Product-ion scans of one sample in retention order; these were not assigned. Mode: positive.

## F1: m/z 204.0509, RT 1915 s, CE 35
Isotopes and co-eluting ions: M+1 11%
114.1066/3
117.0954/3
125.8916/6
130.0470/7
131.8851/7
134.1041/3
137.0504/4
138.0083/2
140.0904/6
142.1172/9
156.0075/26
159.8893/9
161.1334/3
162.0799/7
162.9526/14
166.0352/16
167.0545/18
168.0436/21
169.0260/7
172.0684/4
174.0163/4
176.0019/96
176.9063/34
178.0394/4
182.9639/100
185.0358/6
185.9913/21
194.1171/5

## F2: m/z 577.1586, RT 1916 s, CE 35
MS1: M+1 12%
389.1628/10
407.1567/5
431.0085/37
433.0782/14
446.9819/3
449.1239/3
472.1107/2
473.0038/12
489.1655/2
490.8923/100
516.9966/5
532.4521/2
533.0559/5

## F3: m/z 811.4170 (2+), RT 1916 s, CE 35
308.2403/3
456.3838/3
538.2558/2
665.7869/5
666.5450/7
679.9109/30
680.5504/25
681.5073/2
722.6072/12
723.6205/3
727.4133/3
728.1840/3
736.5974/100
737.5895/14
788.0909/18
788.9254/5
793.2133/7
794.0958/5
801.6898/6
994.4626/4
995.4695/2
1065.4980/7
1066.4885/4
1164.5435/16
1165.6018/10
1166.5767/4
1221.5665/7
1222.6132/5
1223.7327/2

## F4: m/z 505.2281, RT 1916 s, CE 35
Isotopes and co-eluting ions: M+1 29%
187.0621/3
212.9376/8
231.0428/13
238.7495/3
273.1498/9
290.8959/3
295.0413/4
343.0650/3
357.0593/16
367.8653/2
375.2154/19
403.0968/52
451.1203/3
461.3401/3
469.2643/30
473.1456/16
487.0470/100
489.0885/8

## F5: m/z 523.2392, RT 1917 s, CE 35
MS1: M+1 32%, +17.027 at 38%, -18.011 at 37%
310.9401/45
313.0419/100
329.8997/5
345.1122/8
353.1231/5
359.1836/13
361.1372/29
368.2142/5
399.2532/8
400.8711/6
403.0963/5
407.8953/7
417.6988/8
418.7369/6
430.9725/9
437.1932/24
449.0061/26
449.6836/5
459.9925/9
465.3488/7
466.5084/5
467.1671/8
468.6608/8
471.3898/10
472.3090/11
476.9850/10
479.2245/6
481.3212/11
481.9406/12
487.0150/16
490.7166/26
495.3066/6
503.1003/23
504.6138/29
505.3293/48
507.0095/23

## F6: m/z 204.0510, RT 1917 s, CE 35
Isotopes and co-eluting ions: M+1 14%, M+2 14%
92.0195/2
114.0930/3
123.1591/2
132.0469/6
138.0109/14
140.1248/8
145.9832/3
148.1327/19
155.8940/4
159.1875/10
160.0764/4
160.9635/7
162.0892/21
163.0932/27
163.9972/2
166.7923/42
168.1228/6
169.1570/7
170.1467/7
173.8769/4
176.0503/100
177.0703/66
178.1593/3
178.9010/9
183.0502/40
186.1237/30
186.7896/3
188.9985/23
191.9595/53
193.8588/11
194.9278/6
198.9160/4
200.2503/13

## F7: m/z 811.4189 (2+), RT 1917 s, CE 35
308.1519/3
666.0883/13
666.9371/2
679.8307/27
680.5986/28
722.4006/7
723.1095/8
727.7402/5
736.5795/100
737.4883/17
788.1489/20
789.1218/3
793.2071/8
793.9386/3
801.6785/6
994.4726/4
1065.5786/8
1066.5135/3
1164.5529/14
1165.5142/8
1166.5586/3
1221.5804/7
1222.5576/3

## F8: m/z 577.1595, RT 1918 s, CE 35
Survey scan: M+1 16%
389.1001/10
407.0381/6
431.0341/32
432.0408/2
433.1269/14
447.0122/3
449.2300/3
472.1729/3
472.9799/13
489.1295/2
490.9257/100
516.9852/6
533.0782/7

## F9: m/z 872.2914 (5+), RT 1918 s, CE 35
520.2950/3
563.0042/2
567.9535/2
576.7646/9
577.4205/4
801.7857/14
830.1092/4
965.8409/6
1036.5775/2
1039.5282/3
1068.8329/100
1070.0436/3
1106.5186/5
1152.5750/4

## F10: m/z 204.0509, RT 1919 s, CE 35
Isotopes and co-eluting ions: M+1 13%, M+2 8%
83.1111/2
107.1146/3
131.1487/2
132.0061/3
133.1017/4
136.0802/4
138.1244/7
144.1749/5
155.9294/3
158.0883/3
159.0510/8
162.8547/8
166.0057/9
167.1906/10
175.9787/63
176.9748/25
179.0457/6
183.0006/100
186.0172/28
191.1417/5
191.8074/16
194.9905/7

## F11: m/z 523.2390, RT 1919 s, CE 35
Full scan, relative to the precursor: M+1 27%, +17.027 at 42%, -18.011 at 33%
189.0866/13
247.0896/9
298.9490/7
311.1039/71
312.3172/31
313.0436/100
319.2549/7
338.1677/11
345.0354/18
359.2023/9
361.0530/42
377.4136/7
392.9308/9
408.1592/13
419.1544/7
437.0029/9
449.1132/11
456.9681/38
459.0256/11
463.3298/7
466.3370/16
476.7007/14
477.3763/17
478.9534/16
481.2807/14
482.0541/22
491.0903/17
492.1752/9
495.4208/7
499.7651/13
503.0532/33
504.3240/23
505.1128/78
506.0489/7
506.8940/11
507.8588/6

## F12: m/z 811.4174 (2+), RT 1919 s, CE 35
308.2370/2
456.3385/2
666.1094/13
667.0757/2
680.1014/45
681.0884/10
722.4208/7
723.2018/7
728.0813/4
736.6232/100
737.5489/15
788.1102/19
789.0264/3
792.8376/3
793.6560/7
794.5198/2
801.8100/6
994.5038/3
1065.4797/5
1066.4493/3
1164.6129/16
1165.5825/9
1166.7067/2
1221.5415/7
1222.5649/4
1223.5608/2

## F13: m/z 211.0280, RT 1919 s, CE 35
81.0655/4
100.9971/3
111.1420/4
113.1003/2
123.0911/16
125.1283/5
126.9830/4
133.1044/9
134.8725/9
137.0107/21
138.0566/8
139.0535/8
147.1380/3
147.9386/3
151.0390/4
157.1781/3
165.0469/5
166.9743/14
168.0408/10
169.0931/16
169.9404/21
175.1252/16
177.0549/4
181.1577/3
182.2015/8
183.1502/19
190.1738/100
192.1181/10
193.0918/77
193.9571/14
194.9686/90
196.1822/7
196.9800/16
198.9517/6
200.0139/3
209.0590/3

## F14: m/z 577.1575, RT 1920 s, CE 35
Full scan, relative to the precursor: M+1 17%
388.1815/2
389.1224/10
407.0707/5
430.4926/5
431.1003/27
433.1328/12
446.9508/2
449.0785/3
472.1490/2
473.0099/12
490.9012/100
516.9512/5
533.0353/7

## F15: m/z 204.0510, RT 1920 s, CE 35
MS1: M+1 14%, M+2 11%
130.1667/10
138.1229/2
144.9799/2
147.1657/9
155.9742/14
163.0464/22
163.9738/2
166.9086/20
168.0728/13
169.1414/5
170.0352/3
172.1656/3
174.1928/7
175.9796/46
176.9483/27
178.1567/3
182.0553/5
182.9990/100
183.9420/9
185.9608/32
187.2230/4
195.0942/3

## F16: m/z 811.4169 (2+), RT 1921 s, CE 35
308.2317/5
421.1445/2
439.2390/3
456.1757/4
538.2244/3
609.4109/2
665.7462/10
666.5264/14
672.0580/4
680.1050/81
681.0008/19
722.6463/21
723.4407/6
727.8665/8
728.8286/3
736.3086/97
737.0075/100
737.9073/8
788.1245/32
788.9468/7
792.7949/5
793.4609/13
794.4053/6
801.7678/10
802.6115/2
994.4632/7
995.6026/2
1065.5419/12
1066.5212/8
1067.5781/3
1136.7002/2
1164.4939/26
1165.5581/18
1166.5569/6
1221.5706/11
1222.5385/6

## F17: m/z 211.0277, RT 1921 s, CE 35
86.0835/2
97.1241/4
109.0917/14
121.1268/3
125.0699/5
126.8733/13
128.1400/3
129.1236/3
131.1726/3
131.8401/4
136.0452/5
137.0278/14
139.0362/6
141.0188/11
142.9053/3
144.0635/4
147.9096/2
155.1299/7
163.0173/4
164.0252/6
165.0942/13
169.1030/18
169.8897/16
179.0882/2
181.1502/6
182.0580/18
183.0901/16
189.9574/75
192.9430/55
194.1492/17
195.0529/100
197.1480/3
198.8555/2
202.9959/3

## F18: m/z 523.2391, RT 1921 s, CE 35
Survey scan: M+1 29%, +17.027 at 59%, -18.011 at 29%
257.2551/5
263.2952/5
271.0976/8
278.9663/13
283.2147/6
285.2087/4
311.0743/44
312.1403/9
313.0656/100
339.1008/5
359.0388/18
360.4061/11
361.1287/23
384.0939/8
389.1995/8
393.9528/5
415.1334/7
431.1325/15
448.4549/12
460.9579/15
462.2493/18
465.0590/11
471.5123/8
476.8246/12
477.9078/7
478.9291/16
479.9255/13
481.8466/37
484.8046/5
486.1586/4
491.0195/22
494.7764/5
502.9382/30
504.8908/75
505.5351/5
506.9972/35

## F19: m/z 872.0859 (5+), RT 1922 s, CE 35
511.4814/2
520.3281/4
567.8757/3
576.7889/9
577.5052/3
801.9509/17
965.4473/2
966.0566/3
999.0239/2
1036.3208/2
1039.4991/4
1068.3456/11
1068.9792/100
1071.0205/3
1106.4697/4
1152.6311/5

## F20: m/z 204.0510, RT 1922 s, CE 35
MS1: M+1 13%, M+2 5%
94.9621/5
106.0535/3
109.1467/2
131.8384/3
134.1631/2
138.0845/3
145.9747/4
147.1828/15
147.9762/2
155.9646/9
156.8316/4
162.9183/15
166.0749/15
166.9429/12
167.9422/8
169.0234/5
170.2140/3
175.9625/70
177.0170/23
178.0907/3
180.0322/2
182.8826/100
185.0316/6
185.9557/15
186.9511/3
188.0393/12
189.0775/8
191.9956/35
194.1603/5
195.0167/7

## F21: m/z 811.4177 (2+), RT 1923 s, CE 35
308.1723/2
439.1848/2
456.2829/2
666.0245/12
666.9738/2
679.8089/26
680.4836/28
681.4567/4
722.3926/8
723.1145/9
727.6681/4
728.5199/3
736.5829/100
737.4843/18
787.8897/10
788.5530/12
793.4601/11
801.6823/7
994.4802/4
995.5588/2
1065.5177/8
1066.5406/4
1164.5208/17
1165.5658/9
1166.5988/4
1221.5546/8
1222.5676/5

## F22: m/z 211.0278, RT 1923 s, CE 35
72.9818/4
95.0101/6
97.1193/7
119.1491/3
127.1402/9
131.0794/4
133.1080/9
135.0317/2
137.0517/4
141.0861/9
145.1354/5
155.1339/7
164.1329/8
165.1848/17
167.1699/8
170.1012/10
175.1024/12
179.0165/2
182.1205/7
183.0192/22
185.1019/3
190.0126/94
192.1057/8
193.1980/41
195.0898/100
196.2536/10
197.0770/13
198.9147/13
203.8633/5

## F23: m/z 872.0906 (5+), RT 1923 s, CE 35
511.9045/3
520.2595/2
568.1273/7
576.8491/15
724.6580/2
795.2504/2
801.9234/24
802.8191/4
829.9373/4
926.3282/2
965.7250/10
1021.5444/2
1039.5148/3
1068.7791/100
1069.4485/41
1070.4877/3
1073.1260/2
1106.5691/8
1144.0984/4
1152.5709/5
1153.5742/4
1308.0553/2
1448.2079/4

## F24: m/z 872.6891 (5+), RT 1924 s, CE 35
520.3677/5
562.9097/2
576.9751/12
802.0638/13
966.0518/3
1039.4722/3
1069.0359/100
1070.0906/5
1070.9757/2
1106.4896/2
1107.1713/2
1152.6368/3

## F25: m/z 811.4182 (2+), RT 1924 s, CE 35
308.1032/3
456.2254/3
666.0743/14
666.9944/3
671.7089/2
680.0280/46
681.0502/11
722.4003/7
723.0572/7
727.7711/6
736.5720/100
737.5174/19
787.8425/11
788.5980/13
793.2360/9
794.0992/4
801.7184/6
994.4719/5
995.5126/3
1065.4559/6
1066.4531/4
1164.5398/18
1165.5425/10
1166.6012/3
1221.5758/6
1222.5614/4

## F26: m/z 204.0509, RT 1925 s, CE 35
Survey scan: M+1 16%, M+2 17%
81.0285/3
95.0850/9
103.9522/3
113.9844/2
115.0386/2
121.0079/5
131.9172/6
132.9260/6
137.9796/14
140.1702/3
148.1854/3
155.9475/4
157.9733/20
159.0547/2
159.9908/7
162.1579/2
163.0574/18
165.9847/11
166.8856/11
168.0461/7
169.1077/8
171.9897/3
174.0656/15
175.9135/59
177.0730/33
177.9554/9
179.0519/13
184.0750/5
185.1417/10
186.1677/17
188.8763/3
191.8234/100
194.8501/3

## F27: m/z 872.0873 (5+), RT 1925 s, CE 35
520.2490/2
567.8697/3
576.7513/9
801.9126/16
830.1707/2
965.7507/4
1039.5381/4
1068.3551/8
1068.9619/100
1070.4399/4
1106.6549/4
1152.5691/4
1447.9785/2

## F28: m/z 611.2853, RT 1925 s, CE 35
174.0878/3
195.0692/14
196.1567/6
236.1576/6
237.2589/4
365.2147/6
366.2186/12
367.1995/4
368.1664/6
369.2452/12
397.2044/50
398.2501/100
399.2394/17
435.1949/3
436.2415/7
437.2018/14
438.2892/3
448.2419/44
449.2267/100
450.2520/20
578.1797/33
579.2558/7
592.2930/3
593.3713/5

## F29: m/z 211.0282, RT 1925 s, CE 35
77.1047/3
96.8719/4
99.0826/7
113.0350/9
121.0729/5
141.1522/7
144.0063/2
145.1314/10
146.9398/2
148.1852/3
149.0799/2
152.0278/3
154.9582/16
162.8036/3
165.0488/20
165.9789/2
167.0901/7
169.1332/18
170.0242/22
175.0068/50
177.9443/2
180.8486/8
182.0579/20
183.1689/16
189.9533/100
191.9104/3
193.1033/65
194.0298/17
195.1093/98
196.0017/20
196.9184/7

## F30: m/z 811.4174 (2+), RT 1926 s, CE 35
308.1756/3
439.1853/3
538.3156/2
665.8521/6
666.4847/6
679.8295/28
680.5213/23
681.3769/4
722.3693/7
723.0333/6
727.7211/4
728.4767/3
736.6257/100
737.5577/16
788.1602/18
789.1705/4
792.7589/2
793.6287/8
801.7488/6
994.5419/4
995.4263/2
1065.4821/6
1066.5178/3
1164.5437/15
1165.5719/9
1166.6460/2
1221.5248/6
1222.5657/5

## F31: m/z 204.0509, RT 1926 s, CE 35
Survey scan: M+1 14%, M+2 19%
114.0524/4
118.9508/2
129.1216/4
131.8646/3
138.1730/19
140.0125/9
142.0178/6
146.9988/4
148.0702/3
159.1054/7
160.0500/7
160.8901/5
163.0247/8
163.9456/2
166.1196/16
167.0664/11
168.1571/27
169.1365/12
170.0036/3
176.0482/100
177.0222/52
179.9061/7
182.9375/30
187.1000/2
189.1056/13
194.7967/18

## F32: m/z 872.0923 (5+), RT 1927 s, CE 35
511.4102/2
520.3599/4
562.8436/2
576.7083/8
577.4044/3
801.8753/14
965.6321/4
1068.9447/100
1070.2531/3
1106.5764/5
1152.5864/4

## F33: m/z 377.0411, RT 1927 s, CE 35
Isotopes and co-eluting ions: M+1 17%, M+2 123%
308.0364/34
309.0062/100

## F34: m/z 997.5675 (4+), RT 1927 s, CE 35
544.2683/6
719.3499/6
737.2180/29
738.2098/6
795.2466/9
795.9360/8
823.8979/7
825.0709/6
853.4111/7
875.9072/6
880.4194/19
902.4374/28
903.0800/19
904.1578/5
929.7850/15
930.4495/19
932.1703/11
935.9170/6
1034.2661/7
1064.3091/100
1065.2189/8
1083.8503/40
1113.4816/51
1114.1191/53
1121.2672/19
1122.0195/6
1170.3184/41
1181.3116/6
1198.5681/54
1199.1848/43
1199.8724/5
1248.3737/9
1280.5039/14
1281.4045/7
1353.2932/21
1353.8949/19

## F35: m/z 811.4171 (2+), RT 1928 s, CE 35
308.3011/2
666.0820/11
667.0279/2
679.7855/24
680.5276/26
681.4611/2
722.6437/12
723.5734/2
727.7809/3
736.5839/100
737.5441/19
787.9156/9
788.6682/9
793.2058/7
794.0677/5
802.1310/6
994.3558/4
995.4715/2
1065.4977/7
1066.5073/3
1164.5908/15
1165.6348/9
1166.7256/3
1221.5562/5
1222.5864/4

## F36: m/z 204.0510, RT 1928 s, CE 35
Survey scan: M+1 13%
109.0500/6
130.0000/9
138.0796/3
145.0450/7
147.0071/8
156.0661/5
161.1056/9
162.0570/3
162.8973/9
165.9613/40
168.1263/6
168.9933/13
170.1647/5
176.1063/100
176.9800/24
178.7914/9
180.0359/3
182.9938/61
185.1667/5
186.0460/3
192.8081/11
194.0551/20
195.8883/3

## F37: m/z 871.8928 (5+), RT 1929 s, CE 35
520.3482/4
576.8994/10
801.9052/14
830.1571/4
926.4203/2
965.6026/4
1039.5679/3
1068.8983/100
1106.3303/4
1152.5854/3

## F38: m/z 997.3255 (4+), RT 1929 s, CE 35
544.2007/6
624.2242/8
719.2493/9
737.2233/28
738.1909/8
795.1960/13
823.9773/16
825.4409/6
853.3137/8
880.3059/20
880.9508/5
902.7935/73
910.3805/6
929.9987/40
932.1200/10
935.6370/9
1034.2164/7
1064.1222/100
1064.7705/68
1083.8438/60
1113.4961/58
1114.1697/64
1121.1617/7
1121.7698/16
1122.7190/8
1170.1165/23
1170.7466/26
1181.2283/9
1198.5363/74
1199.2557/76
1248.3129/10
1262.5618/5
1280.4414/23
1353.4349/46
1354.2324/10
1490.5480/6

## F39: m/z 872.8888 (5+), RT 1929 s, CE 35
520.4445/6
563.1215/2
568.0112/3
576.9581/11
802.0539/17
830.2803/4
965.7027/2
966.3181/3
1039.5391/3
1068.5161/12
1069.1953/100
1106.3839/4
1107.1316/4
1152.5623/3

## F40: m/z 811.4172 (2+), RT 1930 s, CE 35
308.2004/3
456.2767/3
538.3842/2
555.3126/2
665.8569/12
666.5869/12
671.1264/2
680.0797/76
681.0279/13
722.6608/22
723.6055/5
727.7228/7
728.4020/3
736.3112/99
737.0199/100
737.9848/4
788.1296/29
788.8895/6
793.2272/14
794.1418/6
801.8531/13
994.4702/6
995.5363/3
1065.4919/11
1066.4595/9
1067.5078/2
1137.5403/2
1164.4594/27
1165.5278/20
1166.6207/6
1221.5842/11
1222.5242/6
1223.5789/4

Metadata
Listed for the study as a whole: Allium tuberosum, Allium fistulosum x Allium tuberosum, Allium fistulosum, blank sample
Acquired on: LTQ-FT (Thermo Fisher Scientific)
Run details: organism: Allium tuberosum; tissue: leaf; cultivar: Kinumidori
Project: Comaparaive metabolite analysis of three Allium species
